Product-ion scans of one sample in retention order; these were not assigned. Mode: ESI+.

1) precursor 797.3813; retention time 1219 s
173.0474:3 343.1924:5 344.1198:1
345.2983:4 355.1071:4 401.2164:6
402.2888:2 435.2370:2 453.1269:100
454.1529:18 517.1797:1 577.1286:2
591.2778:4 592.3195:1 605.3221:1
633.1975:2 645.0949:2 647.2678:3
659.2577:1 671.1173:2 685.1819:3
697.4614:3 698.6082:2 699.3346:10
700.4269:6 713.1841:1 727.3615:1
741.2929:4 742.2581:2 795.3832:2

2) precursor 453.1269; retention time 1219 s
95.1261:2 98.9600:24 109.1232:2
111.0651:10 113.0828:6 125.0411:8
139.0134:3 153.0925:4 155.0514:12
168.9142:6 172.8981:82 182.9805:6
211.0220:4 225.1729:1 281.1291:2
299.1311:1 355.1292:100 356.1085:21
435.1168:8

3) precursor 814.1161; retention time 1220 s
194.9711:8 383.6609:1 453.0366:6
454.1608:2 469.1499:8 470.1089:2
473.1375:9 474.3642:2 475.1810:9
517.0716:1 518.1435:1 521.1908:2
535.0389:4 536.2467:2 537.1962:20
538.3174:9 539.1356:51 540.1810:13
541.1168:2 735.3569:1 736.4382:1
779.1216:1 793.2917:3 794.5334:13
795.2672:63 796.2872:70 797.2639:100
811.2592:5 812.2935:2

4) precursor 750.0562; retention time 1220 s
194.8100:8 265.0510:1 309.1944:2
315.9025:1 338.3510:2 346.9374:1
365.7619:5 366.9940:3 368.1876:37
384.1701:2 406.0944:3 453.1916:6
453.9711:1 469.3492:2 470.2666:2
471.1654:2 473.1695:47 475.0766:100
476.2158:23 495.0641:1 503.1146:1
548.2996:1 549.2574:2 583.3755:2
643.2911:1 663.3155:5 664.3575:2
671.3674:2 703.5792:1 715.0766:2
730.5627:12 731.3141:39 732.4590:10
733.3055:57 734.2072:2 748.2295:7

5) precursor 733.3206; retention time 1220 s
153.0331:1 155.0535:3 167.1267:1
169.0778:2 172.8670:5 183.0134:3
196.9544:2 211.1898:2 283.1682:1
301.1791:1 337.2785:3 339.0716:30
340.1610:6 355.1036:9 357.1187:80
358.1532:16 435.1289:11 436.2124:2
453.1141:100 454.1024:18 635.1890:7
636.2921:2 715.0307:1 731.3975:1

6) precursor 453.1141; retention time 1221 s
94.9337:2 99.0171:21 111.1145:15
113.0325:7 123.0887:2 125.0189:17
127.0672:9 127.9134:2 139.9904:2
141.0338:5 152.8907:10 156.0708:4
172.9475:100 173.8298:2 178.9115:1
181.0850:1 183.0642:4 197.2054:2
211.1039:4 223.1992:3 280.7210:2
298.9137:1 300.1421:2 337.1660:2
355.0688:100 356.1598:11 435.1099:4
436.1761:5

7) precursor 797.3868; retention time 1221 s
172.9944:4 343.2748:5 344.3107:2
345.1687:4 346.3130:1 355.0491:5
356.1049:1 401.2762:5 402.2474:1
453.1497:100 454.0723:18 517.0760:1
577.0245:2 591.1415:3 605.1359:1
631.2031:1 633.2661:1 645.2325:1
647.1215:2 661.2161:1 671.1584:2
685.1819:3 697.3622:2 698.6618:2
699.4039:11 700.3633:6 713.2272:2
727.2554:1 741.2260:4 742.1898:2
795.3240:1

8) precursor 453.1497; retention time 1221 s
95.1108:2 98.9019:20 111.1462:13
113.1292:5 125.0733:9 127.0247:5
139.0609:6 140.8419:7 153.0485:5
154.9391:10 167.1460:1 169.0352:4
172.9728:74 173.9402:2 182.9799:3
197.0467:4 210.8269:4 223.0924:2
224.9841:1 355.0573:100 356.1743:15
435.2670:4

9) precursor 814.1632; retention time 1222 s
194.9907:5 247.1203:1 338.1865:2
386.1774:1 453.1312:5 454.1989:2
469.1729:10 470.0515:3 471.2379:2
473.2334:10 474.1426:2 475.1113:11
517.1682:2 535.1381:3 535.9978:1
537.0400:16 538.1172:6 539.1997:51
540.1848:12 541.1314:3 735.4237:1
736.5406:1 793.3420:3 794.4009:7
795.2875:57 796.3954:58 797.3007:100
811.3292:4 812.4399:2

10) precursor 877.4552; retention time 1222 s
183.0550:4 196.9766:6 210.9383:22
337.1334:10 339.0740:17 355.0346:6
357.0229:29 358.1196:6 373.0812:60
374.2072:7 407.2593:8 409.2271:5
427.1661:25 428.0754:5 435.1642:4
443.1229:7 453.1459:3 491.1123:3
505.2192:7 509.0750:9 523.1963:3
527.0369:35 528.2216:6 579.1864:12
580.0905:4 597.1678:17 598.0397:4
705.1550:4 706.0770:4 723.2244:100
724.2723:35 803.2523:50 804.4307:28
859.3020:27 860.3140:12 875.3298:3

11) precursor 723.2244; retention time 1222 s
155.1638:3 169.0155:7 182.0191:2
182.8642:5 184.0701:1 197.1279:5
210.9256:7 224.9018:6 281.1487:1
311.3510:3 339.3625:4 355.1880:3
357.1312:13 358.3816:3 373.1389:100
374.0602:15 409.2011:6 425.2000:1
427.2403:1 443.1040:16 444.0871:2
705.1462:4

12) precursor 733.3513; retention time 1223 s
152.9321:1 155.0404:3 167.0177:1
168.8917:3 172.9382:5 182.9324:4
186.9631:2 197.0615:3 208.9628:1
210.9400:3 223.0406:1 225.0138:2
227.0723:2 283.2351:1 301.1960:2
308.9095:3 337.0657:3 339.0554:34
340.1753:6 355.0732:10 357.0895:85
358.1487:19 373.0878:1 435.1468:12
436.2051:2 453.1063:100 454.0439:22
634.4909:1 635.1107:8 636.3601:3
715.2599:4 716.4945:4 717.3890:6
731.2964:1

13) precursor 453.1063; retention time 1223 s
96.9816:5 99.0062:36 111.1016:13
111.8970:1 113.0565:11 125.0396:11
126.9909:4 141.0447:11 151.0535:1
153.0446:5 154.9368:15 166.9418:4
168.9251:6 172.9793:100 173.9385:5
180.9350:2 182.9737:4 196.9680:4
198.1855:1 211.2054:4 225.0215:2
280.7933:1 337.3918:2 355.0477:92
356.1593:21 435.2496:4

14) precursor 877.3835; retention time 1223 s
182.8965:4 197.0168:6 210.9729:24
281.0386:4 337.1759:8 338.9732:23
340.1594:3 355.0885:3 356.4388:4
357.0798:27 358.1306:6 373.1198:61
373.9866:9 407.2025:5 409.1516:5
427.0531:25 428.1960:5 435.1701:5
443.0119:6 453.1285:6 505.2072:8
506.2010:4 509.1312:11 527.1299:38
528.2369:9 579.1104:24 580.2806:6
597.1838:15 705.1428:7 723.1783:100
724.2684:48 803.2180:64 804.2487:26
858.4959:4 859.2993:21 860.3198:12

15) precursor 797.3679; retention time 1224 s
172.8931:3 343.1296:5 344.2380:1
345.2709:4 355.0753:5 401.2612:5
402.2371:1 453.1365:100 454.0580:19
517.1581:2 577.1595:1 591.1660:3
605.2079:1 619.2892:1 631.1310:1
633.1638:2 645.0038:2 647.2222:3
671.1707:1 685.2127:2 697.4485:2
698.4580:1 699.3707:11 700.4199:6
713.3102:1 727.3777:2 739.2229:1
741.2984:4 742.3537:1 795.3077:1

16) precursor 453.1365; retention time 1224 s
95.0952:2 98.0554:1 99.0194:24
109.0076:2 111.1527:11 113.0691:5
125.0149:9 126.9627:8 139.1432:4
140.9173:7 153.0243:5 154.0895:2
154.9682:13 167.0409:2 169.0237:4
173.0452:83 174.0252:2 181.0144:2
182.9807:4 197.0066:2 210.9881:3
223.1488:1 225.0663:2 281.0383:1
298.9881:2 337.0434:2 354.9952:100
356.1421:18 435.0293:5

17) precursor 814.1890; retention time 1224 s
194.8768:8 338.1463:1 343.3098:1
345.2167:1 453.0284:5 454.1340:5
469.0753:12 470.1418:4 471.0928:1
473.1597:8 474.4693:2 475.1824:12
517.0677:2 535.0789:6 536.0549:2
537.0932:19 538.1780:8 539.1589:46
540.1107:18 541.2178:5 552.5180:1
643.1067:1 735.3925:2 777.2861:1
793.3074:4 794.6104:12 795.2992:66
796.5145:97 797.2993:100 811.2724:5
812.3223:2

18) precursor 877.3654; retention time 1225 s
183.0372:5 196.8548:9 211.0013:29
224.7625:4 280.9337:4 337.2089:11
338.2927:4 339.0941:14 340.1144:4
355.1097:8 357.0397:39 358.1016:4
373.0590:66 374.1259:13 407.2325:10
427.1921:30 428.2469:8 435.1226:5
442.9907:10 453.1240:4 505.1417:7
509.1415:11 527.1499:52 528.1901:20
579.1373:20 597.2139:18 598.2332:4
705.1215:4 722.5696:13 723.2090:100
724.3284:47 802.7436:6 803.3589:71
804.2834:25 859.1702:26 860.3120:11

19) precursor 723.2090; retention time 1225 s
168.8867:3 179.0748:2 181.0409:1
182.8864:1 183.8835:2 196.9239:4
211.1367:2 225.0374:3 280.7761:3
295.0525:2 339.1048:2 357.2670:2
373.0569:100 374.1267:13 409.0773:2
425.2180:1 427.1984:1 443.1172:28
704.2227:1 706.0109:4

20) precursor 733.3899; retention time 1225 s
155.0381:3 169.0450:3 173.0326:5
183.0509:3 196.9554:4 211.0855:2
223.0129:1 225.0407:1 299.1745:1
301.1872:2 309.1079:1 337.1850:4
339.0684:32 340.1723:6 355.0071:10
357.1497:78 358.1983:17 435.1056:10
436.2535:2 453.1012:100 454.1141:19
635.2288:5 636.3078:3 715.4702:1

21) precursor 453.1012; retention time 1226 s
95.1216:2 99.0801:32 111.0533:17
111.9843:3 113.0862:5 125.1065:8
127.1701:6 128.0786:1 139.1604:3
141.0853:9 153.1772:5 155.0426:12
167.0108:2 169.0720:8 173.0306:100
173.8868:6 180.9912:3 181.8914:1
183.1452:4 194.9726:4 197.0055:6
210.8252:2 337.1727:2 355.1349:100
356.1520:7 435.1949:5 436.3030:2

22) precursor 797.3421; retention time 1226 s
173.0237:3 343.1423:5 344.1761:1
345.2412:5 355.0258:5 399.3401:1
401.1379:5 402.2025:1 453.0842:100
454.1858:18 517.0681:1 577.1376:1
591.1147:3 592.1317:1 605.1279:1
619.2077:1 633.0955:1 645.0749:2
647.2343:3 659.2217:1 671.1994:2
685.2487:3 697.3795:2 698.6118:2
699.4221:11 700.3730:6 713.2725:1
726.9578:1 740.5074:1 741.2247:4
742.2364:2 795.2770:1

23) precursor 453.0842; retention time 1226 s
98.9407:22 111.0935:11 113.1371:7
125.0290:7 127.1373:5 139.0823:4
141.1268:4 152.9887:3 154.0953:1
155.0379:12 169.1540:4 172.9610:72
173.9682:2 183.0217:5 196.9475:5
211.1038:3 224.8659:2 337.0914:2
355.0114:100 356.1389:17 435.1291:6
436.2527:2

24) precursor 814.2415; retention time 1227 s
195.0220:5 453.0945:5 454.1420:3
469.1661:8 470.1567:3 473.2136:5
474.1320:1 475.1015:7 518.1245:1
521.2057:1 535.1352:3 536.0650:1
537.1539:12 538.0832:5 539.1685:34
540.1225:11 541.1721:2 552.6586:1
777.4147:1 779.2664:1 793.3351:2
794.4998:10 795.2435:40 796.2391:51
797.2573:100 797.9340:2 811.4186:2
812.5975:2

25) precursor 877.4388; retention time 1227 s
182.9958:4 196.9982:6 210.9492:25
253.1415:3 337.0694:6 339.2335:12
354.9537:5 356.9940:32 358.0460:7
373.0612:62 374.2093:12 405.2181:3
407.2682:8 409.2342:4 427.1737:23
428.2379:5 435.2124:5 443.0134:8
444.0018:3 453.1675:6 505.1765:7
506.1319:3 509.0915:8 527.1051:44
528.2531:10 579.1434:23 580.2687:7
597.1455:18 598.3401:6 704.9164:6
723.0864:100 724.2605:34 803.1953:58
804.2429:32 859.3254:23 860.2701:10

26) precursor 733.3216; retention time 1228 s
153.1133:2 154.9477:3 167.1289:1
168.9659:4 173.0077:4 182.9107:3
197.1261:3 211.0520:3 222.8479:1
224.7635:1 299.1185:1 309.0812:2
337.2141:4 339.0305:33 340.1642:7
355.1187:10 357.0526:83 358.2213:18
435.0710:10 436.1872:2 453.1111:100
454.0769:17 634.9703:7 636.2564:3
715.0474:1 716.2043:1 731.2257:1

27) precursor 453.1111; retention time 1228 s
94.9795:2 98.0752:2 99.0424:21
109.0710:2 111.0368:16 112.0593:1
113.0636:7 125.0745:11 126.0061:3
127.0421:6 139.0833:9 141.0676:11
141.9066:1 154.9843:22 156.1680:2
166.9883:4 169.0271:7 172.9417:97
174.0974:4 180.8965:3 182.1263:1
183.1387:5 196.1409:3 197.0128:4
209.0819:1 211.0357:3 222.9953:5
225.2290:1 355.0650:100 356.2772:18
435.0800:7 435.9901:2

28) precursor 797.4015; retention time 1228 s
172.9340:3 343.1459:5 344.1343:1
345.2487:5 355.0843:4 356.1544:1
383.8456:1 401.2573:5 402.2756:1
453.0670:100 454.0615:19 517.1674:2
577.0726:2 591.1288:4 592.3012:1
605.1789:2 633.1938:1 645.1457:2
647.1715:3 659.3338:1 671.1511:2
672.2795:1 685.1315:3 697.3902:2
698.7189:3 699.3731:12 700.3591:6
713.1185:1 727.1652:1 739.3599:1
741.1652:5 742.2425:2 795.4363:1

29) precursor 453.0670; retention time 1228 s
95.0775:3 97.0632:7 99.0536:20
109.1215:1 111.0059:14 113.1320:6
124.9635:8 127.0194:7 139.0760:4
140.9799:6 153.1821:4 155.1112:12
166.9585:2 169.0952:6 172.9746:71
180.9022:1 183.0984:5 195.1207:1
197.0054:5 211.0686:5 224.7746:2
355.0237:100 356.1306:17 435.1279:4
436.2444:1

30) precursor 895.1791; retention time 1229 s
193.1421:4 195.1237:3 230.0520:4
283.2475:4 327.1619:8 327.9089:4
343.0994:5 406.2626:5 456.9679:4
511.7935:4 526.9167:7 550.1589:4
577.1524:6 618.3483:3 635.2897:3
682.9536:4 706.7010:4 741.5843:4
743.4099:100 805.1693:9 820.2404:9
823.4494:5 831.1149:5 833.5820:9
837.3619:5 841.7440:3 845.2068:3
857.7935:6 859.6877:5 875.3145:26
876.1682:25 877.3224:69 878.3276:16
879.3909:29 885.5605:6 893.4467:34

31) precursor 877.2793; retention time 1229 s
182.8833:3 196.9814:9 210.9632:26
213.0138:3 280.7888:3 337.1508:9
339.2426:13 354.9478:9 357.1754:22
358.0434:3 373.0719:65 374.0819:9
405.3040:4 407.2106:10 409.3181:3
427.1199:23 428.1166:7 435.0449:7
443.0679:10 453.0955:7 505.1972:8
509.1764:12 510.1858:3 527.1453:59
528.1517:12 579.1257:18 580.2364:6
597.1416:15 598.1623:4 705.0944:12
723.1583:100 724.3015:35 803.2095:68
804.2430:31 859.1935:25 860.2473:9

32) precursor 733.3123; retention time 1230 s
153.1556:2 155.0423:3 169.0580:3
172.9714:3 183.0136:4 196.8498:3
211.0972:2 283.0209:1 301.1181:2
309.0147:2 337.2351:5 339.1252:30
340.0091:7 355.1237:12 357.0894:81
358.0960:16 435.0038:11 436.1743:3
453.0649:100 454.1348:19 635.1686:6
636.3522:2 715.2121:2 716.1568:2

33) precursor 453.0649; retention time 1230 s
98.9729:23 100.1034:1 111.1409:16
113.0497:6 123.1168:1 125.1117:11
126.9999:7 139.1315:8 141.0060:5
153.0476:2 155.0364:9 156.0099:1
169.1046:2 172.9637:100 174.1245:2
196.9797:5 197.8517:2 222.8625:1
224.8354:3 277.0416:2 299.0609:1
337.3178:1 354.9973:94 356.1754:13
435.2165:5

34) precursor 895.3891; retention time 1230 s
342.8485:1 368.3956:1 439.0420:1
457.1982:3 525.1378:12 619.2355:1
619.9786:1 625.1932:2 648.5679:1
721.9584:1 741.5516:5 743.4826:100
805.3959:3 813.1625:2 823.5078:11
825.2957:2 833.3550:2 858.1597:1
859.1401:2 860.2142:2 865.3997:1
868.6821:1 875.3335:2 876.3548:4
877.2732:18 878.1534:1 879.3657:12
885.1987:1 893.2761:8

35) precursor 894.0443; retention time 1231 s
200.8232:10 257.0226:18 330.1142:10
342.7127:42 353.1004:11 367.2357:19
425.2625:12 427.1543:22 428.0762:17
481.3866:11 549.2280:15 550.1624:13
578.2322:13 621.1145:25 636.9936:10
655.3307:10 710.7451:11 711.9147:10
733.1385:17 740.7189:17 741.4489:100
802.5637:11 820.2394:10 839.5763:17
840.7335:20 846.2888:22 855.0926:11
856.8223:24 861.4307:14 863.0753:17
873.2426:12 874.9568:74 876.2805:38
877.4016:46 883.3547:11 891.5582:10

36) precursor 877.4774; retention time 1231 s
183.0385:4 210.7871:26 225.2423:3
337.2128:10 339.0029:13 340.2210:3
355.1694:5 357.1968:27 358.1847:8
373.0455:63 374.1199:12 405.0848:3
407.3781:10 409.2179:5 427.2101:25
428.2505:6 435.2435:5 443.0572:10
453.1591:8 505.2278:7 509.1926:9
523.2507:3 527.1247:58 528.0115:15
579.0893:20 580.1516:3 597.1259:19
598.2164:5 704.9123:5 723.1821:100
724.2988:38 802.5683:6 803.2853:64
804.3267:28 859.2304:13 860.2812:8

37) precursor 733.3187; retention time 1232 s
155.0657:3 169.0955:2 172.9348:5
183.0696:4 196.9200:4 211.0667:2
225.1712:2 301.1236:2 309.0785:3
309.9817:1 337.1346:4 339.0261:31
340.1087:6 355.0471:10 357.0612:84
358.1739:19 435.1462:11 436.1140:3
453.1136:100 454.2039:16 635.1791:8
636.2408:2 715.1468:2 716.2458:1

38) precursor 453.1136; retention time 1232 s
95.1026:2 99.0672:37 109.0868:1
111.0832:15 125.0927:5 127.0379:6
139.1321:7 153.0597:5 154.0612:4
155.0515:23 155.9402:1 166.9292:1
169.1950:1 172.9341:98 174.0356:1
180.9992:2 183.0548:3 197.0324:11
209.1803:3 210.9807:3 225.0915:2
298.8838:2 337.2820:1 355.1223:100
356.1379:18 435.1852:5

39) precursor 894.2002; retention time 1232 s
268.1975:11 332.9204:9 356.2449:7
364.8701:6 384.1844:5 406.2861:6
439.2684:5 458.2096:5 490.3525:5
537.3465:6 538.3632:7 617.6833:5
618.4620:5 619.1786:5 621.4149:13
651.2352:5 686.9610:7 740.4365:19
741.4512:100 742.5897:50 795.2656:6
812.2092:6 816.2551:5 820.5418:6
821.3553:11 856.9011:14 858.5375:7
859.3638:10 860.1680:5 874.1531:6
875.1917:24 876.4345:33 877.4417:30
878.3934:5 883.4138:6 892.2551:32

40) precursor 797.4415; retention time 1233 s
172.9381:3 343.2193:4 344.3640:2
345.2351:4 355.0761:4 399.1613:1
401.3059:4 402.2313:1 435.2206:1
453.1398:100 454.1466:17 517.1175:2
577.2225:1 591.1268:4 592.1837:1
605.2559:1 633.2558:1 645.1932:1
647.2123:3 671.2724:2 685.2892:2
686.3744:1 687.2087:1 697.4378:2
699.3576:14 700.4512:6 713.3162:1
727.2611:1 741.3098:4 742.3104:2

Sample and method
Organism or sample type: Natranaeroarchaeum aerophilus
MS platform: LTQ XL
Study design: Intact polar lipids of halo(alkali)philic archaea from hypersaline lakes were profiled, one run per strain. The design is a survey of lipid composition across species, with no experimental treatment.
Preparation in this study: Freeze-dried biomass extracted by modified Bligh-Dyer, redissolved in hexane:isopropanol:water, analysed by normal-phase HPLC-ion trap MS (LTQ XL).
Material: archaeal biomass lipid extract
Setting: hypersaline lake isolate
Dataset: Lipidome of archaea From Hypersaline Lakes2
Keywords: amylolytic natronoarchaea, sulfur-respiring haloarchaea, hypersaline lakes, lipids, archaea
